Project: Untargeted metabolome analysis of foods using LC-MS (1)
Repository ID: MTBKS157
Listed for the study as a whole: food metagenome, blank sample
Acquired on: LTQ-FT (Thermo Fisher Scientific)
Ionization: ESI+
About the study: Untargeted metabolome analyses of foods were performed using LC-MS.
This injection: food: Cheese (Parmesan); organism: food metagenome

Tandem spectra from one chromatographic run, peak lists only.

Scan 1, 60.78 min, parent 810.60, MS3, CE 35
233.3089 48;
278.3776 16;
295.0782 24;
304.7748 38;
474.6010 13;
516.2499 100;
517.0161 27;
619.4349 13;
634.4041 11;
635.1632 13;
652.6600 19;
662.5980 11;
679.6720 11;
697.9482 49

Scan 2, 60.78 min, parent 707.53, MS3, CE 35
515.6439 17;
522.1719 17;
539.5072 13;
581.6388 9;
596.8733 8;
628.1838 45;
662.4617 8;
688.5338 38;
689.2275 100;
690.3123 40;
691.7813 52;
694.4570 46;
695.5108 12;
698.4843 28

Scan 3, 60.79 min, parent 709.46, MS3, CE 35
420.1069 100;
429.9890 31;
464.2416 21;
522.0115 30;
587.5795 19;
598.9814 22;
612.3590 37;
616.5718 100;
639.2728 23;
662.9684 23;
667.5245 18;
668.6461 27;
693.1409 41;
694.1568 99

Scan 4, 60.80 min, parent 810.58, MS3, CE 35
261.2790 18;
434.4329 15;
460.3031 18;
516.0875 100;
517.7552 17;
662.6110 13;
677.4118 29;
679.3259 12;
696.5845 23;
697.5341 42;
764.3150 22;
775.7460 26;
792.5410 22;
793.6887 15

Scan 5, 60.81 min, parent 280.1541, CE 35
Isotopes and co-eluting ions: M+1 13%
119.9850 3;
166.0856 50;
234.0499 100;
261.9926 62

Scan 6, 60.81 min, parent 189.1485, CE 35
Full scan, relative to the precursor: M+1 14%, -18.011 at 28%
116.8983 3;
142.9899 4;
168.1845 2;
170.9874 100;
172.0669 3

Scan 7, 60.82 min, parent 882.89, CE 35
405.9380 20;
550.4781 13;
739.3717 21;
755.6101 12;
770.3474 24;
805.2090 14;
810.5345 100;
811.6290 36;
812.6330 13;
837.2540 22;
860.3934 17;
862.9293 60;
865.9698 18;
868.6989 36

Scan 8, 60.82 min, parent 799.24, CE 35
406.0433 45;
713.3610 40;
752.2430 40;
766.4854 36;
774.3660 36;
777.2810 58;
779.1615 100;
780.2987 38;
781.6795 68;
783.4584 46;
784.3939 53;
785.4467 54;
786.4830 41;
788.3990 44

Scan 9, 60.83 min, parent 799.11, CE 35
406.0504 45;
738.8234 28;
752.9680 30;
759.9373 82;
762.2522 28;
768.9230 67;
771.3392 35;
774.5325 33;
776.4905 29;
777.7496 47;
781.6116 44;
783.7502 100;
786.7567 38;
788.1042 42

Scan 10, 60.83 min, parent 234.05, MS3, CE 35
119.9624 100

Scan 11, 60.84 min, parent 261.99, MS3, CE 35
166.1398 6;
216.1080 3;
234.0677 100

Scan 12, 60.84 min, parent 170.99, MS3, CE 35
69.6243 5;
99.0563 6;
135.1368 2;
143.0970 7;
153.1471 100;
155.9415 7

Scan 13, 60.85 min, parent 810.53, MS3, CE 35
261.3113 22;
417.4577 33;
474.1978 42;
488.1908 30;
516.6498 26;
517.5759 23;
634.8033 100;
651.6970 100;
662.2770 75;
680.3851 22;
697.4045 82;
698.0120 37;
792.5158 28;
793.7214 17

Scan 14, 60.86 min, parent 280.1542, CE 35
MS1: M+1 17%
120.0017 4;
166.0085 60;
234.0825 100;
262.0356 69

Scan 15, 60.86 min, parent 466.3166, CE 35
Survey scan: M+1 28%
355.3652 6;
373.3547 5;
412.2549 18;
430.2733 76;
448.1614 100

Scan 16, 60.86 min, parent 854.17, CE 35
406.2547 15;
770.1347 17;
795.4005 15;
805.1973 37;
810.5394 100;
811.5762 61;
814.4330 24;
821.0188 31;
827.3350 20;
830.2230 24;
838.3234 21;
839.7718 31;
840.7451 29;
841.8169 63

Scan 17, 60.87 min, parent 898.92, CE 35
805.3980 28;
810.4607 100;
811.5692 70;
818.6094 40;
835.0867 29;
862.2472 30;
864.7873 80;
868.4799 35;
869.2589 38;
875.1269 34;
878.9852 35;
880.6404 44;
881.4605 41;
882.7312 51

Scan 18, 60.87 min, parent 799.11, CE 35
405.9352 54;
701.3353 59;
734.4090 43;
739.1544 68;
745.2282 58;
760.1126 52;
768.6992 82;
771.1790 60;
778.0706 41;
779.0125 59;
779.7053 57;
783.3827 69;
784.8626 100;
788.1658 96

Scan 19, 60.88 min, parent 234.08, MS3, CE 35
119.9863 100

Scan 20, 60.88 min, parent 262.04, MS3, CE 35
148.0773 3;
165.9469 4;
234.0229 100

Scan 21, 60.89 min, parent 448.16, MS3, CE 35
116.2236 3;
318.4436 2;
355.0750 3;
373.3578 13;
412.3792 44;
430.4201 100

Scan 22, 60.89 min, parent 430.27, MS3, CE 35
319.2891 4;
337.4080 12;
412.3109 100

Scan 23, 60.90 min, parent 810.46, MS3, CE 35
384.1882 55;
499.1312 47;
516.3035 100;
517.0336 23;
606.8268 57;
634.5800 24;
645.2011 37;
651.4434 36;
662.3377 42;
679.5300 48;
680.1382 33;
697.6395 62;
698.5618 24;
774.5231 26

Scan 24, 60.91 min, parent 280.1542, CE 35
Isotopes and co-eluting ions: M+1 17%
120.0845 2;
165.9814 47;
234.0486 100;
262.0924 60

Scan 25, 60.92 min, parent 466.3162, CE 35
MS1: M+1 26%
373.2805 6;
412.4038 17;
430.2939 85;
448.2073 100

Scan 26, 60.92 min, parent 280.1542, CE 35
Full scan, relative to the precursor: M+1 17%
120.0691 2;
166.0193 33;
166.9957 29;
234.0531 36;
235.0302 100;
262.1364 29;
263.1138 59

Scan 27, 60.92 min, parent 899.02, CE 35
810.6257 100;
811.5891 51;
815.0305 21;
818.7817 23;
835.3223 37;
843.5384 23;
864.8432 98;
868.0236 25;
869.2782 21;
874.7635 36;
878.5892 34;
879.4193 30;
881.1931 58;
882.2365 39

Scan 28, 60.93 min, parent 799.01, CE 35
406.0891 91;
713.5883 49;
739.1185 66;
745.2948 75;
760.4159 78;
762.9245 51;
764.5125 63;
766.8683 97;
771.3136 96;
779.5040 84;
781.7639 100;
783.3755 48;
784.8206 52;
787.1101 58

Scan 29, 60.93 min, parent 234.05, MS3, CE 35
120.0730 100

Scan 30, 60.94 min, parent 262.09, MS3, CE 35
166.0856 4;
234.1361 100

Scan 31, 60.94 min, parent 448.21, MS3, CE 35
355.3658 3;
373.3372 10;
412.4294 45;
430.3477 100

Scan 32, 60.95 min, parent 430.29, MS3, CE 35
319.5010 6;
337.2973 11;
412.2815 100

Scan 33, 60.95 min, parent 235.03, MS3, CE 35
119.9601 94;
121.0384 100;
217.1597 5

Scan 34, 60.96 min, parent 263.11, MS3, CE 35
234.4018 16;
235.1420 100

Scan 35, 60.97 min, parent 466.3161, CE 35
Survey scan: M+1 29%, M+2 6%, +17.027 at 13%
355.3754 5;
412.3448 17;
430.3186 77;
448.1366 100

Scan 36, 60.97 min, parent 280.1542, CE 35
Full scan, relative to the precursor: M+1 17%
120.0937 4;
166.0149 49;
167.0747 32;
234.0948 56;
235.0832 100;
262.1176 42;
263.0395 70

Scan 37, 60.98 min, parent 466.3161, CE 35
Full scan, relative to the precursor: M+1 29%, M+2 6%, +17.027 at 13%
320.2529 4;
338.1898 2;
355.3524 3;
356.3428 14;
374.2499 9;
413.3936 15;
421.1204 2;
431.2936 93;
449.2023 100

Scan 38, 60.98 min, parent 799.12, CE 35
405.8641 36;
739.6248 39;
745.6923 66;
766.7994 53;
768.8172 52;
771.2105 35;
778.9340 70;
781.5103 67;
783.5875 100;
785.2855 40;
786.5289 63;
787.9847 43;
789.3905 52;
790.3151 52

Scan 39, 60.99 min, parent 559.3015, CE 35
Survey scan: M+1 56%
369.1265 25;
392.8114 36;
396.9596 26;
408.2489 24;
410.3004 34;
411.4058 43;
417.9069 88;
420.2401 45;
494.8291 48;
502.8162 44;
540.6448 51;
541.3743 81;
550.2443 100;
552.4077 31

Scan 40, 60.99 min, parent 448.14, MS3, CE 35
355.1608 3;
373.3645 10;
412.4400 41;
430.3789 100

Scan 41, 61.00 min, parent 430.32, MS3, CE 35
337.2721 18;
412.3251 100

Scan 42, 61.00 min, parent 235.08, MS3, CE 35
119.9288 49;
120.9324 100;
217.2279 2

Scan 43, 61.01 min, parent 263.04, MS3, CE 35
148.1821 3;
233.9481 9;
235.0867 100;
244.7744 3

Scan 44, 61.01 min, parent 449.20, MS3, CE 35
320.2444 6;
356.1205 5;
374.0746 9;
413.3454 41;
431.2961 100;
432.0605 8

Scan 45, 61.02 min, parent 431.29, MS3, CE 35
221.7692 3;
338.3406 8;
369.4290 2;
395.5993 3;
403.0730 3;
413.4807 100

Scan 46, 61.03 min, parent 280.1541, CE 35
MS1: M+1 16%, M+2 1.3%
119.9832 2;
166.0715 39;
167.1024 35;
234.0886 40;
235.0680 100;
262.0535 24;
263.1312 65

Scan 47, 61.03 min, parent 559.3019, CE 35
280.1352 27;
292.1133 29;
310.2350 22;
420.0386 25;
429.7307 25;
435.6946 22;
468.2034 24;
487.8752 100;
513.5920 23;
515.5092 24;
531.8121 34;
540.5170 30;
541.3067 60;
549.8057 32

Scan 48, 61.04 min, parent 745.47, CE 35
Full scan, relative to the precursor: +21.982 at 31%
430.2619 31;
471.3019 41;
521.4200 39;
614.5225 43;
643.9299 58;
662.7744 35;
663.7133 84;
692.7736 40;
699.6112 47;
718.5851 25;
731.5286 35;
732.9598 100;
734.3209 97;
735.0894 89

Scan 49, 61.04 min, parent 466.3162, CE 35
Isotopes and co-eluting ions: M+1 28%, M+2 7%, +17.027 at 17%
356.3051 7;
374.2706 6;
413.3923 21;
431.2781 98;
449.2176 100

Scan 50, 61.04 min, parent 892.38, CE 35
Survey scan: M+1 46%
495.3890 3;
594.5303 6;
612.4317 4;
632.4382 6;
679.4778 21;
693.5246 9;
733.6221 8;
779.6166 100;
792.6129 70;
810.6152 3;
837.5114 5;
847.8743 3;
867.5859 7;
878.0035 6

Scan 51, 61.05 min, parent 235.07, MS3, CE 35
119.9852 85;
121.0242 100;
217.2220 3

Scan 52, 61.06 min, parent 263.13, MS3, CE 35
135.3959 2;
149.1346 2;
166.0402 2;
217.1603 2;
234.1337 16;
235.1190 100

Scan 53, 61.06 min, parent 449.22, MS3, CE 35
147.5703 3;
278.2719 2;
279.3577 4;
333.2257 3;
373.1144 7;
374.3263 5;
404.5286 4;
413.4059 38;
430.7735 14;
431.4408 100

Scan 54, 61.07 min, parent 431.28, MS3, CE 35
161.5497 3;
202.0305 3;
317.2545 7;
338.4296 18;
413.3835 100

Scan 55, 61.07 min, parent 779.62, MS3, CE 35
382.3647 5;
481.3874 14;
532.3661 18;
580.5206 3;
614.5399 14;
632.5306 72;
679.4651 100;
761.5435 4

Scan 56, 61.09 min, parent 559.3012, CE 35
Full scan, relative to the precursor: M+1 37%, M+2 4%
255.1069 41;
280.1187 100;
293.0626 47;
405.9678 98;
457.8633 56;
465.0817 55;
469.3895 91;
473.4233 55;
497.5601 92;
514.4980 60;
519.5378 44;
529.6414 42;
540.1954 50;
541.3894 82

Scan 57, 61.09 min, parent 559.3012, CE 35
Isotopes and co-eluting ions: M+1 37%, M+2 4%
261.0756 56;
280.1423 82;
281.2128 42;
290.7916 8;
371.2111 9;
380.9614 60;
446.3868 12;
467.5628 83;
498.4607 19;
512.6934 49;
514.7430 62;
524.1248 30;
541.2584 47;
542.4886 100

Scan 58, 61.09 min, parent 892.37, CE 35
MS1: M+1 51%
495.4882 6;
569.2719 3;
611.5019 4;
612.1564 24;
613.3376 100;
679.5341 8;
751.5078 4;
767.0851 6;
779.5267 34;
785.5269 3;
792.6563 23;
826.7989 4;
827.4833 5;
853.8631 8

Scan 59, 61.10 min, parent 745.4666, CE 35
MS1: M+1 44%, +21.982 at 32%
535.3266 15;
561.2048 23;
630.2371 16;
646.6038 12;
648.7677 28;
652.9340 16;
704.6399 25;
714.6845 67;
716.0808 12;
723.2762 13;
727.0313 47;
731.3820 38;
733.0443 100;
736.1322 20

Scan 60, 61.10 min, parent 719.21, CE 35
405.9930 22;
550.5169 12;
675.8416 11;
683.9614 9;
691.9433 12;
696.2495 14;
700.4061 10;
701.8979 7;
704.1459 21;
705.2750 30;
706.9941 40;
707.6305 83;
708.6966 8;
709.3017 100

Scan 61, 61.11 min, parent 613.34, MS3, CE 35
409.2207 100

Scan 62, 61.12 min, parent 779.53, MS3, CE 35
349.1046 3;
420.2739 3;
481.4717 30;
532.4385 7;
535.5715 7;
580.4235 3;
614.2625 15;
632.4503 95;
679.5478 100;
733.6064 2

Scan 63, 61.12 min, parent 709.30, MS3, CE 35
444.6671 18;
505.0444 51;
530.2134 16;
554.7127 27;
602.2328 18;
626.4338 29;
639.6536 26;
657.3420 56;
660.0297 22;
676.1856 18;
680.1133 25;
690.0837 56;
693.2016 28;
694.8884 100

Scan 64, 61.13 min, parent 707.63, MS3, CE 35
378.0779 10;
562.7888 23;
587.8184 21;
616.2269 34;
650.5883 22;
667.4495 12;
678.0676 61;
679.0016 37;
686.7518 69;
688.8881 21;
690.1002 14;
692.2518 41;
693.8535 56;
696.0583 100

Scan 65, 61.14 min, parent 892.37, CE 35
405.9852 3;
495.4050 10;
594.5435 3;
612.2457 13;
613.2908 6;
658.2080 3;
679.6145 8;
733.6011 7;
752.4866 3;
761.3854 3;
779.5787 100;
792.5665 64;
855.5536 4;
881.3305 3

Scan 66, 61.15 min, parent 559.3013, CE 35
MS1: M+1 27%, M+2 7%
281.2675 73;
388.4656 34;
392.3042 37;
419.8002 42;
439.1208 67;
445.8369 44;
446.4973 39;
458.2267 34;
498.2238 28;
516.4839 40;
537.4120 33;
541.8340 63;
542.6074 100;
552.3937 43

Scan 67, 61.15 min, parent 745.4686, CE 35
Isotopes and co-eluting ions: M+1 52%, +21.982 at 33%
316.0729 20;
332.2995 15;
406.0686 37;
632.6285 28;
645.6585 29;
656.5874 23;
661.8068 49;
664.3652 18;
688.8416 74;
705.5595 31;
711.6981 15;
729.6673 39;
734.1505 53;
737.4122 100

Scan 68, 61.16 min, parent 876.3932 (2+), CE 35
597.4257 54;
839.8715 31;
852.5176 58;
857.6665 37;
860.4000 52;
861.7336 30;
865.0719 68;
897.0822 45;
900.7291 30;
917.4748 42;
1013.5361 22;
1048.2860 100;
1147.2596 22;
1706.3810 84

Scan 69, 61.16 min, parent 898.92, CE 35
619.4403 84;
760.0068 26;
807.3564 27;
809.5916 24;
810.5832 100;
811.5270 30;
835.4864 30;
848.6530 22;
864.7518 59;
866.5054 26;
871.9267 35;
880.8907 26;
882.8123 23;
884.7742 27

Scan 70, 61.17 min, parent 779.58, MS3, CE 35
382.2507 9;
420.1912 4;
481.3704 15;
532.6879 19;
614.5715 3;
632.5788 74;
679.5660 100;
761.6306 7

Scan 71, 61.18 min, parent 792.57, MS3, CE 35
301.0374 3;
382.5724 2;
520.6600 4;
532.6381 5;
538.5874 3;
572.2184 3;
678.4724 3;
679.5523 100

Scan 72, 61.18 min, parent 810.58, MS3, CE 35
451.4067 27;
471.5579 34;
482.6369 41;
499.4838 45;
516.4688 91;
651.6091 70;
662.8110 82;
663.9308 39;
679.3702 79;
686.2459 31;
697.3645 82;
698.7035 100;
793.5792 43;
807.0615 24

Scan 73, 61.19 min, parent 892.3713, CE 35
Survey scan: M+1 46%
495.4564 4;
612.2394 50;
613.2263 100;
632.3731 3;
679.4225 4;
733.4307 3;
753.5158 3;
779.0783 7;
779.6896 22;
792.7056 15;
870.7515 5

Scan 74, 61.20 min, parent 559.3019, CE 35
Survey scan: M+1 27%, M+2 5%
279.9792 58;
281.1678 57;
299.1849 42;
392.1069 52;
422.1711 65;
428.6600 96;
446.2563 82;
500.4727 50;
513.6202 43;
514.6981 100;
515.4899 79;
532.4082 54;
541.7557 88;
542.4425 70

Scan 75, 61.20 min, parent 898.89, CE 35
810.0296 24;
810.6915 100;
811.6205 44;
821.1597 47;
830.6576 43;
835.4843 55;
862.0117 39;
863.3569 24;
864.6003 51;
869.1480 29;
870.1293 24;
872.2313 23;
881.3043 100;
882.9346 78

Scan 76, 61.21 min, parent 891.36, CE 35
335.1647 2;
521.9587 2;
612.1945 100;
775.9681 4;
779.7040 2;
785.5906 2;
856.2564 3;
869.1578 2

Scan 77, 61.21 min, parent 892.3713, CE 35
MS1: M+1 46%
495.4791 13;
612.1467 6;
613.3891 9;
632.3339 6;
679.4599 10;
680.6248 6;
733.5560 15;
734.4341 11;
779.4930 100;
780.5110 48;
792.5409 96;
793.6804 29;
875.0640 9;
881.4731 6

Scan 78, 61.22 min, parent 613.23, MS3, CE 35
273.4674 18;
274.2555 33;
289.2784 16;
335.1732 100;
336.0377 91;
408.0668 13;
454.4854 14;
498.0982 42;
499.1684 57;
511.6775 13;
512.2796 17;
513.2607 27;
569.0579 16;
595.3354 20

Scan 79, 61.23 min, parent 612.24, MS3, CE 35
273.1511 100;
289.2361 51;
335.1652 87;
407.8730 10;
420.3812 70;
425.1856 17;
454.1328 17;
464.2089 51;
488.2607 20;
498.2160 33;
512.1141 49;
521.9422 38;
550.4355 22;
568.4172 63

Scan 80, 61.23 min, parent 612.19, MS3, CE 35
273.1132 27;
289.1525 29;
335.2016 100;
352.1183 10;
407.4465 16;
420.1915 33;
488.2134 13;
497.3470 13;
498.1363 59;
508.1231 10;
512.2088 58;
522.1996 23;
568.2131 18;
594.0748 21

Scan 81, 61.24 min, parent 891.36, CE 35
335.1627 4;
612.1795 100;
779.6566 3;
826.7330 4;
858.9423 2;
874.1157 2

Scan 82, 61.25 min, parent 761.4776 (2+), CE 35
550.5377 20;
593.4881 36;
690.5430 20;
697.8795 22;
726.1853 72;
737.2621 36;
742.2382 100;
845.2629 61;
862.7738 98;
872.3384 24;
897.5491 24;
1005.3447 29;
1040.5880 56;
1303.0704 18

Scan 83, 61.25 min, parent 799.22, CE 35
405.9057 49;
713.6159 44;
746.2203 79;
763.0418 44;
768.7567 43;
771.1667 84;
778.1234 62;
779.4046 59;
781.6928 94;
783.7801 90;
785.3599 100;
786.9989 55;
788.1095 70;
788.8106 41

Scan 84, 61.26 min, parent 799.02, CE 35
405.9703 41;
652.8187 49;
720.1045 48;
734.5283 42;
760.0311 61;
762.0977 48;
768.4632 54;
779.6783 68;
781.5171 60;
782.1356 51;
782.9991 69;
784.8138 99;
785.7283 100;
788.4274 44

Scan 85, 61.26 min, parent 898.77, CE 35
619.3585 56;
733.6235 19;
770.6943 26;
810.5268 100;
811.6191 51;
830.7659 35;
831.5908 17;
863.0517 19;
864.6271 77;
869.2169 26;
874.6251 30;
880.6887 31;
881.5537 30;
882.7958 27

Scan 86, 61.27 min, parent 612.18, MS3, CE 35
335.2509 98;
420.1132 100;
512.4503 74

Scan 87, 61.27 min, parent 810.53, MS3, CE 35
261.1705 11;
303.5419 16;
357.2202 10;
360.2269 8;
495.2748 24;
500.3261 17;
516.6060 100;
608.5189 12;
634.0961 19;
651.2764 17;
651.9356 30;
697.3361 22;
792.8177 10;
793.6110 54

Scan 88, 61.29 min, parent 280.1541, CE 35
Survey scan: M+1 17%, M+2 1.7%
119.9742 3;
166.0084 49;
234.0653 100;
261.9754 65

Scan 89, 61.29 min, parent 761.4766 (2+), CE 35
635.2753 100;
668.3933 34;
698.0958 44;
791.0104 91;
792.9194 73;
809.4003 28;
810.6476 57;
813.2039 85;
823.1752 47;
850.2117 67;
851.5869 54;
910.4519 61;
1050.0542 49;
1054.8972 47

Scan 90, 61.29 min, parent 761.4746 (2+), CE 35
684.5482 73;
698.0820 76;
724.4825 91;
739.7676 88;
802.1118 74;
808.9636 96;
829.7707 100;
835.4387 81;
843.5356 68;
916.7719 62;
932.0655 96;
998.6660 64;
1042.9010 76;
1050.5312 76

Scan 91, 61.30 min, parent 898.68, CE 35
619.3575 52;
739.1934 43;
743.1400 28;
794.5711 36;
810.5697 98;
811.6131 86;
831.1396 29;
861.7007 60;
864.3191 100;
869.5517 72;
874.7946 73;
878.8391 50;
881.1091 76;
883.0607 73
